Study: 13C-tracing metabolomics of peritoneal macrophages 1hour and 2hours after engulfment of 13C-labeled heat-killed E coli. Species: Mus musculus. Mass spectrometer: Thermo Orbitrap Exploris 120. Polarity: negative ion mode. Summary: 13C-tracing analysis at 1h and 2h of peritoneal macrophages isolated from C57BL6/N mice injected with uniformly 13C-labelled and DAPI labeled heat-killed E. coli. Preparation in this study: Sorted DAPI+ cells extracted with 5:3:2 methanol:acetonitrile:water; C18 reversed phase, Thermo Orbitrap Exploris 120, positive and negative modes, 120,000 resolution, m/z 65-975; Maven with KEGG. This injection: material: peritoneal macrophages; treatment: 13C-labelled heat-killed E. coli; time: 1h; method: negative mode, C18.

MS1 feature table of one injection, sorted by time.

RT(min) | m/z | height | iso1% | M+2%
2.36 | 365.249 | 3.9e5 | - | -
2.36 | 767.487 | 2.8e5 | - | -
2.36 | 389.280 | 2.5e5 | - | -
2.36 | 717.472 | 2.4e5 | - | -
2.36 | 605.406 | 2.2e5 | - | -
2.36 | 525.201 | 2.1e5 | - | -
2.36 | 867.539 | 8.5e5 | 52 | -
2.36 | 807.500 | 6.8e5 | 54 | -
2.36 | 419.169 | 2.0e5 | - | -
2.36 | 656.458 | 1.4e5 | - | -
2.36 | 127.341 | 1.0e5 | - | -
2.37 | 685.463 | 7.3e5 | - | -
2.37 | 326.188 | 5.0e5 | - | -
2.37 | 602.482 | 4.0e5 | - | -
2.37 | 673.481 | 2.6e5 | - | -
2.37 | 241.073 | 2.4e5 | - | -
2.37 | 375.278 | 2.1e5 | - | -
2.37 | 404.292 | 2.1e5 | - | -
2.37 | 747.566 | 1.9e5 | - | -
2.37 | 723.497 | 1.5e5 | - | -
2.37 | 492.193 | 1.4e5 | - | -
2.37 | 566.247 | 1.2e5 | - | -
2.37 | 747.518 | 7.6e5 | - | -
2.37 | 379.244 | 6.8e5 | - | -
2.37 | 365.249 | 4.5e5 | - | -
2.37 | 293.179 | 3.4e5 | - | -
2.37 | 783.518 | 3.2e5 | - | -
2.37 | 72.993 | 2.3e5 | - | -
2.37 | 458.261 | 1.6e5 | - | -
2.37 | 313.165 | 1.5e5 | - | -
2.37 | 603.353 | 1.4e5 | - | -
2.37 | 345.168 | 6.7e5 | - | -
2.37 | 723.479 | 6.2e5 | - | -
2.37 | 88.614 | 5.0e5 | - | -
2.37 | 743.487 | 4.9e5 | 71 | -
2.37 | 736.486 | 3.8e5 | - | -
2.37 | 198.881 | 3.2e5 | - | -
2.37 | 801.538 | 2.6e5 | - | -
2.37 | 673.563 | 2.2e5 | - | -
2.37 | 309.174 | 2.2e5 | - | -
2.37 | 692.973 | 1.8e5 | - | -
2.38 | 299.259 | 8.7e5 | 16 | -
2.38 | 698.973 | 7.1e5 | - | -
2.38 | 369.268 | 4.8e5 | - | -
2.38 | 344.170 | 4.7e5 | 33 | -
2.38 | 96.839 | 3.6e5 | - | -
2.38 | 92.614 | 3.0e5 | - | -
2.38 | 91.505 | 2.8e5 | - | -
2.38 | 744.555 | 2.7e5 | - | -
2.38 | 775.543 | 2.6e5 | - | -
2.38 | 137.941 | 2.6e5 | - | -
2.38 | 298.156 | 2.5e5 | - | -
2.38 | 816.576 | 2.5e5 | - | -
2.38 | 135.971 | 2.3e5 | - | -
2.38 | 205.385 | 2.3e5 | - | -
2.38 | 413.231 | 2.0e5 | - | -
2.38 | 382.263 | 1.6e5 | - | -
2.38 | 612.386 | 1.5e5 | - | -
2.38 | 284.268 | 1.4e5 | - | -
2.38 | 92.928 | 1.4e5 | - | -
2.38 | 701.514 | 1.2e5 | - | -
2.38 | 92.725 | 1.1e5 | - | -
2.38 | 505.375 | 6.3e5 | 30 | -
2.38 | 367.256 | 3.0e5 | - | -
2.38 | 402.142 | 2.7e5 | - | -
2.38 | 331.284 | 2.3e5 | - | -
2.38 | 819.596 | 2.0e5 | - | -
2.38 | 128.035 | 1.9e5 | - | -
2.38 | 305.192 | 1.7e5 | - | -
2.38 | 307.205 | 1.5e5 | - | -
2.39 | 82.834 | 8.0e5 | - | -
2.39 | 95.504 | 6.8e5 | - | -
2.39 | 95.616 | 3.5e5 | - | -
2.39 | 478.294 | 3.1e5 | - | -
2.39 | 585.528 | 2.5e5 | - | -
2.39 | 82.946 | 2.9e5 | - | -
2.39 | 413.141 | 2.3e5 | - | -
2.39 | 387.294 | 2.3e5 | - | -
2.40 | 335.236 | 2.5e5 | - | -
2.40 | 72.993 | 1.5e5 | - | -
2.40 | 94.173 | 1.2e5 | - | -
2.41 | 297.244 | 6.4e5 | - | -
2.41 | 97.328 | 4.4e5 | - | -
2.41 | 248.582 | 3.6e5 | - | -
2.41 | 339.140 | 2.8e5 | - | -
2.41 | 367.246 | 2.8e5 | - | -
2.41 | 793.579 | 1.6e5 | - | -
2.41 | 390.295 | 1.3e5 | - | -
2.41 | 337.143 | 5.7e5 | - | -
2.41 | 312.172 | 5.4e5 | - | -
2.41 | 809.535 | 4.9e5 | - | -
2.41 | 330.292 | 3.3e5 | - | -
2.41 | 686.468 | 3.0e5 | - | -
2.41 | 180.034 | 2.7e5 | - | -
2.41 | 408.268 | 2.4e5 | - | -
2.41 | 381.241 | 2.2e5 | - | -
2.41 | 768.554 | 1.8e5 | - | -
2.41 | 80.002 | 1.7e5 | - | -
2.41 | 618.484 | 1.5e5 | - | -
2.41 | 417.209 | 1.5e5 | - | -
2.41 | 85.948 | 7.1e5 | - | -
2.41 | 83.025 | 6.0e5 | - | -
2.41 | 777.538 | 5.4e5 | - | -
2.41 | 192.881 | 5.1e5 | - | -
2.41 | 291.200 | 4.6e5 | - | -
2.41 | 871.442 | 3.9e5 | 78 | -
2.41 | 123.902 | 2.8e5 | - | -
2.41 | 193.132 | 2.5e5 | - | -
2.41 | 71.014 | 2.2e5 | - | -
2.41 | 647.466 | 2.1e5 | - | -
2.41 | 796.544 | 1.7e5 | - | -
2.41 | 160.038 | 1.6e5 | - | -
2.41 | 665.317 | 1.5e5 | - | -
2.41 | 380.248 | 1.1e5 | - | -
2.42 | 135.945 | 5.8e5 | - | -
2.42 | 793.503 | 4.1e5 | 63 | -
2.42 | 761.518 | 1.5e5 | - | -
2.42 | 563.248 | 5.4e5 | - | -
2.42 | 700.486 | 3.8e5 | 73 | -
2.42 | 897.550 | 3.4e5 | - | -
2.42 | 813.548 | 2.1e5 | - | -
2.42 | 398.258 | 2.1e5 | - | -
2.42 | 129.056 | 1.5e5 | - | -
2.42 | 519.258 | 1.1e5 | - | -
2.43 | 96.618 | 5.5e5 | - | -
2.43 | 537.383 | 4.4e5 | - | -
2.43 | 339.231 | 3.8e5 | - | -
2.43 | 340.203 | 3.2e5 | - | -
2.43 | 369.301 | 3.0e5 | - | -
2.43 | 493.188 | 2.8e5 | - | -
2.43 | 367.246 | 2.7e5 | - | -
2.43 | 91.505 | 2.0e5 | - | -
2.43 | 461.349 | 2.0e5 | - | -
2.43 | 199.007 | 1.9e5 | - | -
2.43 | 147.959 | 1.5e5 | - | -
2.43 | 331.284 | 1.4e5 | - | -
2.43 | 381.260 | 6.6e5 | - | -
2.43 | 483.041 | 6.1e5 | - | -
2.43 | 97.328 | 4.0e5 | - | -
2.43 | 485.038 | 3.7e5 | - | -
2.43 | 447.064 | 3.3e5 | - | -
2.43 | 389.287 | 3.3e5 | - | -
2.43 | 96.729 | 3.0e5 | - | -
2.43 | 738.541 | 2.7e5 | - | -
2.43 | 399.252 | 2.3e5 | - | -
2.43 | 713.995 | 2.2e5 | - | -
2.43 | 597.368 | 1.5e5 | - | -
2.44 | 225.186 | 4.0e5 | - | -
2.44 | 564.250 | 3.0e5 | - | -
2.44 | 482.334 | 2.1e5 | - | -
2.44 | 66.010 | 2.0e5 | - | -
2.44 | 255.088 | 2.0e5 | - | -
2.44 | 701.534 | 1.5e5 | - | -
2.44 | 672.455 | 1.4e5 | - | -
2.44 | 135.042 | 1.0e5 | - | -
2.44 | 692.471 | 2.4e5 | - | -
2.44 | 629.497 | 2.0e5 | - | -
2.44 | 551.158 | 1.3e5 | - | -
2.44 | 75.284 | 1.0e5 | - | -
2.45 | 699.477 | 5.5e5 | - | -
2.45 | 299.202 | 3.5e5 | - | -
2.45 | 101.062 | 2.1e5 | - | -
2.45 | 751.548 | 1.9e5 | - | -
2.45 | 112.999 | 1.7e5 | - | -
2.45 | 769.535 | 1.7e5 | - | -
2.45 | 327.180 | 1.5e5 | - | -
2.45 | 116.972 | 1.3e5 | - | -
2.45 | 404.139 | 9.6e4 | - | -
2.45 | 461.291 | 3.8e5 | - | -
2.45 | 389.331 | 3.3e5 | - | -
2.45 | 555.481 | 2.3e5 | - | -
2.45 | 352.207 | 2.1e5 | - | -
2.45 | 505.206 | 2.0e5 | - | -
2.45 | 471.274 | 1.5e5 | - | -
2.45 | 876.574 | 1.3e5 | - | -
2.45 | 819.596 | 1.3e5 | - | -
2.45 | 561.438 | 1.3e5 | - | -
2.46 | 88.727 | 4.8e5 | - | -
2.46 | 790.538 | 2.0e5 | - | -
2.46 | 749.529 | 1.7e5 | - | -
2.46 | 677.449 | 1.6e5 | - | -
2.46 | 68.996 | 1.5e5 | - | -
2.46 | 470.287 | 1.3e5 | - | -
2.46 | 185.028 | 4.8e5 | - | -
2.46 | 614.358 | 3.1e5 | - | -
2.46 | 847.646 | 2.4e5 | - | -
2.46 | 471.264 | 2.2e5 | - | -
2.46 | 88.004 | 2.2e5 | - | -
2.46 | 844.607 | 1.6e5 | - | -
2.46 | 739.534 | 1.6e5 | - | -
2.46 | 161.022 | 1.4e5 | - | -
2.46 | 672.958 | 1.4e5 | - | -
2.46 | 187.098 | 1.2e5 | - | -
2.46 | 307.200 | 1.1e5 | - | -
2.46 | 365.253 | 3.7e5 | - | -
2.46 | 83.025 | 2.5e5 | - | -
2.46 | 408.269 | 2.3e5 | - | -
2.46 | 403.325 | 2.2e5 | - | -
2.46 | 89.024 | 1.9e5 | - | -
2.46 | 92.928 | 1.7e5 | - | -
2.46 | 227.202 | 1.7e5 | - | -
2.46 | 134.897 | 1.5e5 | - | -
2.46 | 735.981 | 1.3e5 | - | -
2.46 | 819.540 | 1.2e5 | - | -
2.46 | 202.970 | 1.2e5 | - | -
2.47 | 543.482 | 2.2e5 | - | -
2.47 | 389.274 | 2.0e5 | - | -
2.47 | 530.302 | 1.8e5 | - | -
2.47 | 523.217 | 1.4e5 | - | -
2.47 | 101.286 | 1.1e5 | - | -
2.47 | 91.317 | 2.6e5 | - | -
2.47 | 130.957 | 1.7e5 | - | -
2.47 | 723.516 | 1.7e5 | - | -
2.47 | 409.262 | 1.2e5 | - | -
2.47 | 179.910 | 1.1e5 | - | -
2.48 | 845.554 | 3.6e5 | 65 | -
2.48 | 844.564 | 2.6e5 | - | -
2.48 | 734.498 | 1.4e5 | - | -
2.48 | 160.911 | 1.3e5 | - | -
2.48 | 369.241 | 1.3e5 | - | -
2.48 | 792.531 | 1.2e5 | - | -
2.48 | 505.375 | 1.2e5 | - | -
2.48 | 202.076 | 1.2e5 | - | -
2.48 | 389.296 | 6.2e5 | - | -
2.48 | 369.268 | 5.4e5 | - | -
2.48 | 794.547 | 3.7e5 | - | -
2.48 | 393.312 | 1.3e5 | - | -
2.48 | 85.501 | 1.3e5 | - | -
2.49 | 525.201 | 2.7e5 | - | -
2.49 | 101.024 | 1.9e5 | - | -
2.49 | 285.244 | 1.8e5 | - | -
2.49 | 394.299 | 1.6e5 | - | -
2.49 | 121.030 | 1.5e5 | - | -
2.49 | 586.363 | 1.5e5 | - | -
2.49 | 612.386 | 1.3e5 | - | -
2.49 | 398.258 | 1.2e5 | - | -
2.49 | 603.351 | 1.2e5 | - | -
2.49 | 365.280 | 5.0e5 | - | -
2.49 | 710.972 | 1.9e5 | - | -
2.49 | 778.576 | 1.9e5 | - | -
2.50 | 366.222 | 6.3e5 | - | -
2.50 | 97.328 | 3.4e5 | - | -
2.50 | 445.247 | 3.0e5 | - | -
2.50 | 829.571 | 1.9e5 | - | -
2.50 | 160.038 | 1.5e5 | - | -
2.50 | 213.186 | 6.0e5 | - | -
2.50 | 693.471 | 5.0e5 | - | -
2.50 | 365.249 | 4.5e5 | - | -
2.50 | 91.729 | 2.0e5 | - | -
2.50 | 205.889 | 1.2e5 | - | -
2.51 | 381.187 | 3.7e5 | - | -
2.51 | 91.316 | 2.7e5 | - | -
2.51 | 737.995 | 2.3e5 | - | -
2.51 | 785.534 | 7.0e5 | - | -
2.51 | 337.234 | 6.9e5 | - | -
2.51 | 497.093 | 3.7e5 | - | -
2.51 | 367.246 | 3.4e5 | - | -
2.51 | 363.231 | 3.4e5 | - | -
2.51 | 201.957 | 3.0e5 | - | -
2.51 | 575.175 | 1.8e5 | - | -
2.51 | 156.945 | 1.4e5 | - | -
2.51 | 127.341 | 1.4e5 | - | -
2.51 | 221.640 | 5.5e5 | - | -
2.51 | 437.291 | 5.4e5 | - | -
2.51 | 98.729 | 3.7e5 | - | -
2.51 | 725.995 | 2.7e5 | - | -
2.51 | 221.386 | 2.7e5 | - | -
2.51 | 723.497 | 2.0e5 | - | -
2.51 | 313.165 | 1.7e5 | - | -
2.51 | 147.959 | 1.3e5 | - | -
2.51 | 615.360 | 1.3e5 | - | -
2.51 | 648.308 | 1.2e5 | - | -
2.52 | 551.131 | 3.3e5 | 36 | 68
2.52 | 80.002 | 1.9e5 | - | -
2.52 | 596.348 | 1.7e5 | - | -
2.52 | 525.374 | 1.7e5 | - | -
2.52 | 369.268 | 5.4e5 | - | -
2.52 | 809.519 | 3.1e5 | - | -
2.52 | 101.286 | 2.2e5 | - | -
2.52 | 71.014 | 2.1e5 | - | -
2.52 | 305.216 | 1.9e5 | - | -
2.52 | 309.174 | 1.8e5 | - | -
2.52 | 248.973 | 1.8e5 | - | -
2.52 | 221.637 | 1.5e5 | - | -
2.52 | 629.368 | 1.3e5 | - | -
2.52 | 138.890 | 1.3e5 | - | -
2.53 | 126.965 | 7.6e5 | - | -
2.53 | 439.262 | 6.1e5 | - | -
2.53 | 165.019 | 3.3e5 | - | -
2.53 | 455.278 | 2.4e5 | - | -
2.53 | 149.995 | 1.5e5 | - | -
2.53 | 187.098 | 1.4e5 | - | -
2.53 | 687.479 | 4.8e5 | - | -
2.53 | 92.838 | 3.1e5 | - | -
2.53 | 692.973 | 2.1e5 | - | -
2.54 | 365.250 | 4.8e5 | - | -
2.54 | 367.255 | 3.2e5 | - | -
2.54 | 713.996 | 2.5e5 | - | -
2.54 | 353.200 | 1.8e5 | - | -
2.54 | 618.485 | 1.6e5 | - | -
2.54 | 347.262 | 1.3e5 | - | -
2.54 | 471.274 | 1.2e5 | - | -
2.54 | 327.180 | 1.1e5 | - | -
2.54 | 768.553 | 1.1e5 | - | -
2.54 | 277.217 | 3.5e5 | - | -
2.54 | 565.245 | 3.3e5 | - | -
2.54 | 516.284 | 3.0e5 | - | -
2.54 | 199.007 | 1.3e5 | - | -
2.54 | 467.232 | 1.2e5 | - | -
2.54 | 133.992 | 9.7e4 | - | -
2.54 | 83.025 | 9.6e4 | - | -
2.54 | 367.281 | 9.4e4 | - | -
2.55 | 389.325 | 6.1e5 | - | -
2.55 | 365.278 | 5.1e5 | - | -
2.55 | 692.471 | 2.6e5 | - | -
2.55 | 509.385 | 2.5e5 | - | -
2.55 | 751.548 | 2.3e5 | - | -
2.55 | 408.269 | 1.4e5 | - | -
2.55 | 365.240 | 1.7e5 | - | -
2.55 | 82.834 | 2.8e5 | - | -
2.55 | 83.170 | 2.1e5 | - | -
2.55 | 896.574 | 1.5e5 | - | -
2.55 | 844.607 | 1.5e5 | - | -
2.55 | 492.193 | 1.2e5 | - | -
2.56 | 83.058 | 5.3e5 | - | -
2.56 | 132.900 | 6.2e5 | - | -
2.56 | 413.291 | 5.3e5 | - | -
2.56 | 811.552 | 3.5e5 | - | -
2.56 | 517.261 | 3.4e5 | - | -
2.56 | 367.246 | 3.3e5 | - | -
2.56 | 239.202 | 3.0e5 | - | -
2.56 | 85.725 | 2.6e5 | - | -
2.56 | 801.625 | 2.0e5 | - | -
2.56 | 647.466 | 2.0e5 | - | -
2.56 | 171.103 | 1.7e5 | - | -
2.56 | 283.243 | 1.7e5 | - | -
2.57 | 491.191 | 5.3e5 | - | -
2.57 | 87.009 | 2.7e5 | - | -
2.57 | 447.244 | 2.0e5 | - | -
2.57 | 692.972 | 2.0e5 | - | -
2.57 | 681.550 | 1.3e5 | - | -
2.57 | 719.466 | 2.0e5 | - | -
2.57 | 840.570 | 1.3e5 | - | -
2.57 | 127.341 | 1.2e5 | - | -
2.58 | 365.249 | 5.6e5 | - | -
2.58 | 110.976 | 2.9e5 | - | -
2.58 | 774.578 | 2.6e5 | - | -
2.58 | 193.636 | 2.1e5 | - | -
2.58 | 680.473 | 1.7e5 | - | -
2.58 | 602.357 | 1.6e5 | - | -
2.58 | 80.002 | 1.4e5 | - | -
2.58 | 193.382 | 1.3e5 | - | -
2.58 | 86.172 | 6.8e5 | - | -
2.58 | 193.385 | 4.7e5 | - | -
2.58 | 779.554 | 4.1e5 | - | -
2.58 | 873.458 | 3.9e5 | 59 | -
2.58 | 95.840 | 3.7e5 | - | -
2.58 | 687.578 | 2.0e5 | - | -
2.58 | 68.996 | 2.0e5 | - | -
2.58 | 66.010 | 1.8e5 | - | -
2.58 | 661.376 | 1.6e5 | - | -
2.58 | 523.341 | 1.6e5 | - | -
2.58 | 710.973 | 1.3e5 | - | -
2.59 | 687.479 | 3.7e5 | - | -
2.59 | 673.481 | 1.6e5 | - | -
2.59 | 450.297 | 1.6e5 | - | -
2.59 | 733.434 | 2.1e5 | - | -
2.59 | 555.350 | 2.0e5 | - | -
2.59 | 402.142 | 1.6e5 | - | -
2.59 | 857.519 | 1.2e5 | - | -
2.59 | 672.455 | 1.2e5 | - | -
2.59 | 673.463 | 1.2e5 | - | -
2.60 | 747.565 | 9.2e4 | - | -
2.60 | 710.471 | 2.3e5 | - | -
2.60 | 813.548 | 1.9e5 | - | -
2.60 | 391.289 | 1.9e5 | - | -
2.60 | 467.232 | 1.4e5 | - | -
2.60 | 554.346 | 6.4e5 | - | -
2.60 | 126.905 | 8.9e4 | - | -
2.61 | 160.038 | 1.4e5 | - | -
2.61 | 875.580 | 1.4e5 | - | -
2.61 | 331.284 | 1.2e5 | - | -
2.61 | 437.305 | 1.1e5 | - | -
2.61 | 673.965 | 1.0e5 | - | -
2.61 | 402.144 | 8.0e4 | - | -
2.61 | 792.576 | 3.2e5 | - | -
2.61 | 91.317 | 2.6e5 | - | -
2.61 | 869.611 | 1.9e5 | - | -
2.61 | 469.293 | 1.6e5 | - | -
2.61 | 127.341 | 1.3e5 | - | -
2.61 | 740.537 | 1.2e5 | - | -
2.61 | 504.212 | 1.0e5 | - | -
2.61 | 526.203 | 1.0e5 | - | -
2.62 | 78.919 | 6.3e5 | - | -
2.62 | 97.328 | 2.9e5 | - | -
2.62 | 88.839 | 2.5e5 | - | -
2.62 | 408.269 | 1.9e5 | - | -
2.62 | 72.993 | 1.7e5 | - | -
2.62 | 540.331 | 1.7e5 | - | -
2.62 | 297.244 | 1.6e5 | - | -
